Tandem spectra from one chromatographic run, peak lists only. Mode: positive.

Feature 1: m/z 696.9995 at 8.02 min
81.0314:23
117.0885:100
157.1225:16
175.1342:30
186.1261:58
215.1350:24
233.1714:19
244.1692:20
273.1877:23
291.2118:23
302.2204:15
313.2000:23
338.1053:15
389.2492:17
389.7827:15
447.2936:38
505.3366:32
545.3708:14
563.3876:16
621.4203:28
677.4365:16
686.5213:23
693.5273:17
695.0376:24
695.4372:15
697.0045:86

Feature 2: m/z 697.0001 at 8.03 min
99.0669:13
115.0754:14
117.0887:48
157.1238:23
175.1332:59
176.1350:23
186.1223:19
215.1488:32
233.1753:33
244.1652:72
270.7055:19
273.1857:15
302.2067:36
309.2285:15
329.1817:17
389.2680:13
427.2836:12
429.2850:35
447.2849:28
480.3418:14
487.3179:12
505.3301:24
621.4141:38
688.4779:25
688.9730:21
693.4908:23
695.0223:13
697.0047:100

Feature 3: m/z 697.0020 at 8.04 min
115.0740:26
117.0894:18
175.1315:89
185.1072:18
186.1260:45
215.1433:63
233.1709:23
234.1786:23
244.1614:14
273.1844:34
302.2093:20
302.7039:20
311.2920:70
360.2530:20
413.3142:16
447.2866:29
505.3312:22
561.3645:21
563.3775:29
619.4097:16
621.4195:27
680.4611:23
688.4858:22
693.5197:15
694.5099:27
694.9070:16
695.4716:19
697.0008:100

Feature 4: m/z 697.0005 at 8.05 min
108.0858:20
117.0883:56
157.1167:25
175.1090:17
175.1375:31
186.1226:23
215.1430:32
233.1767:40
244.1647:19
273.1885:37
302.2099:25
311.2987:26
331.2093:25
369.2625:14
401.2357:17
447.2952:28
505.3359:22
563.3793:24
621.4147:32
679.4515:20
686.0141:15
688.4987:26
688.9937:26
689.5031:17
693.4616:34
693.7861:16
694.4488:14
697.0022:100

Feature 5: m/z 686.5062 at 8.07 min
81.0318:14
99.0797:21
115.0761:51
117.0902:100
157.1257:20
175.1302:55
186.1258:43
214.1385:13
215.1425:38
233.1355:14
233.1734:43
244.1662:65
270.7128:17
273.1865:39
282.2905:12
302.2099:26
347.1116:14
371.2373:21
389.2491:28
447.2975:48
448.3018:20
505.3304:27
505.3730:13
563.3738:32
621.4135:26
679.4659:23
683.4221:14
684.3730:14

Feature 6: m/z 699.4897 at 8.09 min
81.0315:29
115.0729:33
117.0904:46
157.1217:16
166.1315:15
175.1376:23
186.1218:37
232.8426:18
233.1658:22
244.1653:53
245.1743:15
273.1847:27
273.6954:24
291.2291:25
302.1857:16
387.2433:19
389.2663:17
447.2917:21
505.3225:19
563.3743:34
679.4733:24
688.4951:35
696.4557:18
696.5062:42
696.7241:16
697.0031:46
697.4527:41
697.4938:100

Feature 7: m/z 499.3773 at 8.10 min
87.0425:3
101.0720:4
130.0463:3
142.9778:2
170.1101:2
186.9555:3
193.1034:5
196.1092:2
197.1188:2
199.0887:2
239.2365:2
240.0595:2
277.2086:4
332.2386:2
334.7498:3
358.2800:2
365.1263:4
369.2734:2
404.0518:3
420.2369:3
437.3155:3
442.2139:3
457.2784:3
473.2632:2
496.5730:8
497.2946:2
497.3692:11
499.3758:100

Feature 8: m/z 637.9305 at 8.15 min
85.0996:28
87.0428:76
89.0615:19
101.0563:15
139.0728:18
200.1342:22
258.1623:20
259.1328:18
260.1578:22
287.1813:18
287.6856:15
311.2932:25
325.2019:22
337.0538:16
337.1037:41
342.1993:19
346.2625:18
354.2809:18
365.1032:22
424.3767:15
533.3215:25
558.7535:18
578.3188:19
594.2389:24
617.4062:21
634.4152:21
635.4438:100
636.3881:15

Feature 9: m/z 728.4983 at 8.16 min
87.0419:3
101.0600:5
117.0902:6
149.0949:4
175.1339:10
186.1242:8
215.1440:10
233.1775:7
235.1673:5
244.1588:4
293.7050:6
407.3047:6
419.2274:4
483.3658:5
563.3793:6
564.3938:5
717.5029:6
724.6000:6
724.9743:6
725.3881:4
725.4273:7
725.4844:6
725.6157:5
725.8306:4
726.0225:26
726.5281:12
726.6152:4
728.4987:100

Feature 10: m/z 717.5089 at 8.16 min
81.0295:14
99.0807:26
101.0906:25
115.0555:14
117.0900:100
118.0948:13
157.1028:14
175.1331:60
176.1370:17
186.1229:84
200.1782:13
215.1469:29
233.1710:14
234.1833:19
244.1628:27
255.1527:13
273.1816:17
291.2224:23
337.1062:13
371.2395:14
407.3087:13
447.2986:14
505.3345:21
525.8505:16
545.3661:15
701.4988:13
714.4153:19
715.5244:21

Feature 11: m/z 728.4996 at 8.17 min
81.0275:3
99.0782:3
115.0744:3
117.0884:9
157.1215:6
163.1297:3
175.1331:8
186.1262:5
215.1417:6
218.1290:3
244.1668:3
253.1800:3
302.7100:3
331.7322:5
389.2474:3
429.2799:4
447.2918:3
570.4773:3
622.4244:3
716.5220:3
718.0038:4
724.9659:13
725.5054:7
725.9600:4
726.0173:8
726.5204:15
726.9563:5
728.4985:100

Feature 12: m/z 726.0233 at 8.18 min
81.0288:13
99.0782:14
115.0743:14
117.0896:33
165.0893:14
175.1347:41
186.1323:17
233.1753:38
244.1716:13
323.0830:13
360.2583:13
389.2704:16
429.2740:12
447.3020:19
593.3359:32
621.3273:23
622.3425:16
697.4340:13
718.0054:16
722.4924:24
723.3943:76
723.4761:46
723.5388:18
723.6062:41
724.0461:13
724.3900:59
724.4707:100
726.0257:61

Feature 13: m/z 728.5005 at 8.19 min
99.0783:3
117.0884:7
175.1332:5
185.1023:2
215.1477:3
233.1696:4
244.1700:3
291.2198:3
295.0392:2
313.1972:3
360.2538:3
360.7422:2
389.2452:2
483.3473:2
563.3755:3
621.4107:3
717.5096:4
718.0194:4
724.9606:5
725.4108:2
725.4717:6
725.5651:3
725.8238:2
726.0181:18
726.1508:3
726.5234:12
726.5633:4
728.4984:100

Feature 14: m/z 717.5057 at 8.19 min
81.0305:11
99.0766:13
101.0943:11
115.0744:22
117.0879:100
157.1239:10
175.1342:69
186.1246:40
215.1432:22
233.1718:36
235.1626:10
244.1680:33
273.1885:23
274.1894:15
291.2250:23
302.2076:11
331.2122:23
349.2590:19
360.2455:11
447.2702:12
447.3180:10
500.3767:12
505.3424:25
563.3871:20
603.3987:9
679.4605:11
714.5272:20
715.5208:16

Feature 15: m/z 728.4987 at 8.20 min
99.0796:2
117.0909:8
137.1067:1
175.1301:4
186.1247:3
215.1450:2
233.1738:2
244.1680:2
273.1825:4
291.2151:2
313.1996:2
331.2289:2
389.2497:3
447.2928:3
505.3331:2
505.8698:2
563.3711:3
619.4109:2
717.5106:3
718.0144:2
718.5060:3
724.9574:2
725.4761:2
725.5518:2
725.8411:2
726.0207:19
726.5243:8
728.4987:100

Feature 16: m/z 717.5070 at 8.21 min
81.0297:21
99.0818:15
101.0949:13
115.0736:15
117.0895:100
159.1317:13
175.1345:53
186.1225:32
204.1528:9
206.1383:14
215.1457:30
233.1728:27
235.1607:9
244.1682:28
251.1801:9
273.1887:26
291.2235:9
299.7285:10
302.2113:11
331.2161:9
389.2558:23
390.2623:12
429.2796:11
447.2933:16
505.3289:21
563.3820:9
679.4703:9
717.5104:17

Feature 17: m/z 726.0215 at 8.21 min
87.0442:13
99.0802:14
108.0845:19
115.0726:17
117.0877:44
175.1307:24
186.1282:39
233.1702:14
244.1693:22
273.1884:41
287.1972:12
313.2048:16
331.2330:15
365.1363:15
389.2538:21
447.2947:22
505.3398:27
563.3610:16
679.4587:26
717.5250:12
718.0117:18
723.3958:23
723.4854:40
723.6035:30
724.0443:13
724.3860:16
724.4656:72
726.0194:100

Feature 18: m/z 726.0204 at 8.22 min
87.0414:15
99.0778:32
101.0927:20
117.0895:53
175.1318:28
186.1263:28
244.1635:23
291.2133:17
302.2061:14
303.2158:13
313.1982:13
371.2401:13
447.2931:30
505.3379:18
563.3804:16
622.4112:16
679.4578:15
717.5080:21
718.0072:18
719.0176:13
722.5896:15
723.3910:29
723.4818:31
723.5386:26
723.5815:15
724.3833:25
724.4686:40
726.0204:100

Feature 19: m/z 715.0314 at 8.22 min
81.0274:22
99.0785:32
101.0947:22
115.0698:22
117.0895:49
157.1051:30
175.1298:70
186.1245:100
204.1532:20
215.1427:59
233.1758:55
235.1651:17
244.1640:80
255.1538:20
273.1849:50
291.2181:18
302.2069:34
313.1972:19
331.2253:34
360.2566:39
389.2598:39
415.8146:21
426.3045:18
447.2990:29
505.3364:39
563.3723:29
679.4642:20
711.5428:18

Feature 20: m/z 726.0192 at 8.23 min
101.0958:13
115.0737:8
117.0899:40
175.1318:26
215.1459:28
233.1728:30
244.1615:21
273.1878:40
302.2097:18
302.7075:8
331.2208:9
389.2431:8
447.2914:9
505.3455:11
563.3764:10
715.0308:10
717.5184:18
718.0150:18
718.5081:9
722.4848:12
722.5869:27
723.3882:51
723.4902:26
723.5408:16
723.5930:19
724.3954:32
724.4649:32
726.0231:100

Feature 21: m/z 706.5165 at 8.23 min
87.0429:40
99.0790:26
101.0932:20
108.0849:40
115.0752:28
117.0896:76
137.1049:35
146.1138:18
157.1186:23
159.1386:14
166.1281:31
175.1313:100
195.1447:19
204.1518:22
233.1746:76
262.1960:37
262.7083:13
291.2163:29
309.2304:13
365.1363:57
366.1469:17
651.3349:23
702.4609:14
703.4603:15
703.5331:28
703.6359:26
703.9645:17
704.5399:18

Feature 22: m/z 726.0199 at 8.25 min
81.0300:28
99.0799:19
117.0890:46
157.1188:18
175.1316:83
215.1413:46
233.1767:34
244.1670:25
291.2226:16
302.2094:35
331.2023:26
331.7299:17
337.1033:28
389.2666:42
447.2918:28
505.3422:16
561.3653:19
563.3562:21
621.4138:21
679.4459:23
680.4635:17
718.0089:24
723.3911:100
723.4786:26
723.5417:19
724.3951:47
724.4694:88
726.0240:94

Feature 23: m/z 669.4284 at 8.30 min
81.0332:5
87.0426:29
88.0473:13
101.0586:14
183.1042:6
200.1174:8
203.1256:15
204.1083:5
229.1401:9
311.2993:8
317.2156:5
325.2049:15
331.7289:7
365.1378:7
403.2730:5
417.2462:6
499.3791:5
599.4214:10
610.3370:5
646.4476:6
647.4383:6
652.5392:5
660.7696:6
666.4265:13
666.4794:11
666.9567:33
667.4593:33
669.4347:100

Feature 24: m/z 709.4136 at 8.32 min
100.0850:2
108.0835:2
117.0923:2
166.1301:2
179.0267:1
203.1305:2
229.1423:2
233.1752:3
337.1046:5
338.1048:2
358.2622:1
365.1332:9
366.1365:3
393.2911:2
419.1873:1
449.2176:1
503.1929:1
505.2756:2
579.2863:2
635.3479:2
651.3306:4
653.3450:7
654.3422:2
706.3873:1
706.5030:2
707.3970:40
707.4891:4
709.4137:100

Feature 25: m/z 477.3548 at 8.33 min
108.0899:3
117.0879:3
122.1056:4
138.0052:3
140.0773:3
151.0589:3
163.0074:4
165.1200:3
183.1373:4
217.1000:4
221.0943:3
227.0542:3
250.0755:3
251.0715:3
285.1924:3
306.1089:3
306.1328:3
341.1898:3
353.2882:3
362.1932:3
393.3030:3
443.3895:3
461.3372:3
471.7722:3
474.3235:6
475.3038:5
475.3348:9
477.3537:100

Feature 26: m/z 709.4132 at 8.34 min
117.0894:2
175.1335:4
177.1415:1
225.0423:1
323.0816:1
337.1011:3
338.0983:1
365.1380:15
366.1359:3
405.3374:1
524.2188:2
577.2502:2
578.2606:1
579.2748:3
622.4545:1
635.3427:1
651.3259:3
652.3273:2
653.3571:6
654.3546:2
690.4764:1
706.1507:1
706.6128:1
706.9613:2
707.3159:2
707.4000:41
707.4924:3
709.4135:100

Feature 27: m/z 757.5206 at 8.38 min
81.0302:2
117.0889:7
157.1047:1
175.1276:3
186.1216:2
215.1457:3
233.1751:3
244.1613:2
273.1875:3
302.2096:2
331.2014:1
360.2402:1
365.1365:2
372.2451:1
389.2533:4
447.2892:3
505.3336:2
506.3318:1
534.8784:1
563.3615:2
621.4185:2
679.4305:1
680.4703:1
737.5125:2
746.5344:3
755.0401:14
755.5417:11
757.5188:100

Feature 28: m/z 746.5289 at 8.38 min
81.0283:8
87.0437:7
99.0794:15
101.0946:17
115.0735:8
117.0904:100
133.0879:7
157.1186:16
175.1329:58
186.1240:46
215.1438:28
233.1750:26
244.1684:31
273.1849:26
291.2172:8
306.2097:7
331.2289:14
389.2520:19
447.2880:17
467.3203:7
505.3352:21
563.3771:14
621.4207:16
679.4598:17
737.5035:11
743.5136:10
744.2001:12
744.8430:22

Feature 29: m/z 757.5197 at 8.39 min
81.0290:1
99.0784:2
117.0903:5
175.1311:3
186.1219:2
215.1423:3
233.1739:2
244.1668:2
273.1878:2
291.2146:1
302.2042:2
302.7118:1
331.2323:1
360.2497:1
365.1370:2
389.2623:2
429.2819:1
447.2942:1
563.3703:2
679.4565:1
737.4996:1
746.5298:2
747.0263:1
747.5197:1
754.5151:1
755.0430:18
755.5425:15
757.5192:100

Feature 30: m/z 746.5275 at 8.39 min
81.0299:25
87.0419:11
99.0790:24
101.0945:15
115.0735:26
117.0895:100
175.1327:47
186.1212:57
206.1374:16
215.1440:40
233.1720:23
244.1655:32
255.1537:11
273.1874:33
291.2174:14
302.2083:34
313.1927:11
331.2107:25
360.2562:11
389.2507:16
447.2957:37
505.3292:15
563.3835:16
621.4225:15
679.4582:28
737.5060:19
743.5301:12
744.8496:73

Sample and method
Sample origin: Homo sapiens
MS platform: maXis
Study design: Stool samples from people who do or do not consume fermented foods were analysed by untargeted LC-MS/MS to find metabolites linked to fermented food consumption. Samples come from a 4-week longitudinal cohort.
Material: feces
Title: Danone fermentation study
